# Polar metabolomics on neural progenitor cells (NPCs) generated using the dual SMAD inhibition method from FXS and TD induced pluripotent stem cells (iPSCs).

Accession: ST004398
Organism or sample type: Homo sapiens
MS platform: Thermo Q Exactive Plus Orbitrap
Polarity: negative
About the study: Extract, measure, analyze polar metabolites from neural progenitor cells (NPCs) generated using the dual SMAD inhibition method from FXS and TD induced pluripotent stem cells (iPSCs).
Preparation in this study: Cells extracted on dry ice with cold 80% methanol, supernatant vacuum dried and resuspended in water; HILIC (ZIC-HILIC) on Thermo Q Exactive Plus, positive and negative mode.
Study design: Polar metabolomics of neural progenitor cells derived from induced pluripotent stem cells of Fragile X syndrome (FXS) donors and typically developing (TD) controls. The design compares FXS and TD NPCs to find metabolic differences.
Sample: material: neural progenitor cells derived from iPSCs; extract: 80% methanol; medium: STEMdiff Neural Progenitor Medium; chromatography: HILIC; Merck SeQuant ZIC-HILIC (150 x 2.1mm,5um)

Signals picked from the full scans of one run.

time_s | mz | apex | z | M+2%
894 | 244.084 | 3.7e5 | - | -
894 | 240.089 | 3.4e5 | - | -
894 | 121.059 | 2.4e5 | - | -
894 | 181.051 | 1.6e5 | - | -
894 | 226.085 | 1.5e5 | - | -
894 | 270.100 | 1.3e5 | - | -
894 | 262.095 | 1.2e5 | - | -
899 | 187.081 | 1.7e5 | - | -
899 | 124.059 | 1.4e5 | - | -
903 | 163.069 | 1.4e5 | - | -
903 | 181.051 | 1.4e5 | - | -
903 | 182.963 | 1.3e5 | - | -
904 | 214.109 | 1.4e5 | - | -
904 | 281.116 | 1.4e5 | - | -
906 | 96.959 | 1.4e5 | - | -
909 | 204.077 | 1.4e5 | - | -
909 | 185.111 | 1.4e5 | - | -
910 | 106.036 | 1.5e5 | - | -
912 | 103.039 | 1.5e5 | - | -
913 | 93.019 | 1.4e5 | - | -
915 | 118.950 | 1.5e5 | - | -
915 | 126.055 | 1.5e5 | - | -
915 | 125.054 | 1.5e5 | - | -
916 | 188.082 | 1.8e5 | - | -
916 | 199.097 | 1.6e5 | - | -
916 | 132.031 | 1.6e5 | - | -
916 | 87.019 | 1.4e5 | - | -
922 | 117.020 | 1.1e6 | - | -
922 | 139.050 | 1.0e6 | - | -
922 | 114.018 | 9.6e5 | - | -
922 | 205.073 | 9.5e5 | - | -
922 | 193.072 | 8.3e5 | - | -
922 | 151.050 | 7.6e5 | - | -
922 | 76.987 | 7.6e5 | - | -
922 | 228.089 | 7.3e5 | - | -
922 | 160.062 | 7.3e5 | - | -
922 | 115.014 | 7.0e5 | - | -
922 | 98.035 | 6.8e5 | - | -
922 | 97.003 | 6.8e5 | - | -
922 | 151.061 | 6.7e5 | - | -
922 | 165.077 | 6.7e5 | - | -
922 | 104.024 | 6.5e5 | - | -
922 | 174.078 | 6.2e5 | - | -
922 | 135.066 | 6.1e5 | - | -
922 | 164.082 | 6.1e5 | - | -
922 | 191.093 | 6.0e5 | - | -
922 | 84.019 | 6.0e5 | - | -
922 | 154.061 | 5.9e5 | - | -
922 | 225.089 | 5.8e5 | 1 | 24
922 | 165.041 | 5.8e5 | - | -
922 | 162.078 | 5.7e5 | - | -
922 | 126.030 | 5.7e5 | - | -
922 | 168.041 | 5.5e5 | - | -
922 | 146.054 | 5.3e5 | - | -
922 | 112.050 | 5.2e5 | - | -
922 | 76.003 | 5.2e5 | - | -
922 | 182.056 | 5.2e5 | - | -
922 | 180.077 | 5.0e5 | - | -
922 | 109.003 | 5.0e5 | - | -
922 | 153.030 | 4.9e5 | - | -
922 | 72.992 | 4.5e5 | - | -
922 | 230.105 | 4.2e5 | - | -
922 | 241.084 | 4.2e5 | - | -
922 | 255.100 | 4.0e5 | - | -
922 | 94.040 | 3.9e5 | - | -
922 | 124.014 | 3.8e5 | - | -
922 | 220.084 | 3.8e5 | - | -
922 | 146.046 | 3.8e5 | - | -
922 | 129.029 | 3.8e5 | - | -
922 | 127.014 | 3.6e5 | - | -
922 | 112.003 | 3.5e5 | - | -
922 | 167.045 | 3.4e5 | - | -
922 | 156.041 | 3.4e5 | - | -
922 | 126.018 | 3.3e5 | - | -
922 | 93.044 | 3.2e5 | - | -
922 | 85.003 | 3.2e5 | - | -
922 | 209.067 | 3.1e5 | - | -
922 | 221.068 | 2.9e5 | - | -
922 | 231.089 | 2.8e5 | - | -
922 | 258.100 | 2.7e5 | - | -
922 | 123.066 | 2.7e5 | - | -
922 | 162.041 | 2.6e5 | - | -
922 | 139.061 | 2.6e5 | - | -
922 | 195.052 | 2.6e5 | - | -
922 | 229.073 | 2.4e5 | - | -
922 | 106.043 | 2.3e5 | - | -
922 | 143.045 | 2.3e5 | - | -
922 | 142.061 | 2.2e5 | - | -
922 | 85.039 | 2.2e5 | - | -
922 | 153.041 | 2.2e5 | - | -
922 | 152.082 | 2.2e5 | - | -
922 | 96.019 | 2.2e5 | - | -
922 | 235.084 | 2.1e5 | - | -
922 | 208.072 | 2.1e5 | - | -
922 | 231.100 | 2.1e5 | - | -
922 | 282.112 | 2.0e5 | - | -
922 | 170.056 | 2.0e5 | - | -
922 | 151.025 | 2.0e5 | - | -
922 | 174.030 | 2.0e5 | - | -
922 | 175.025 | 2.0e5 | - | -
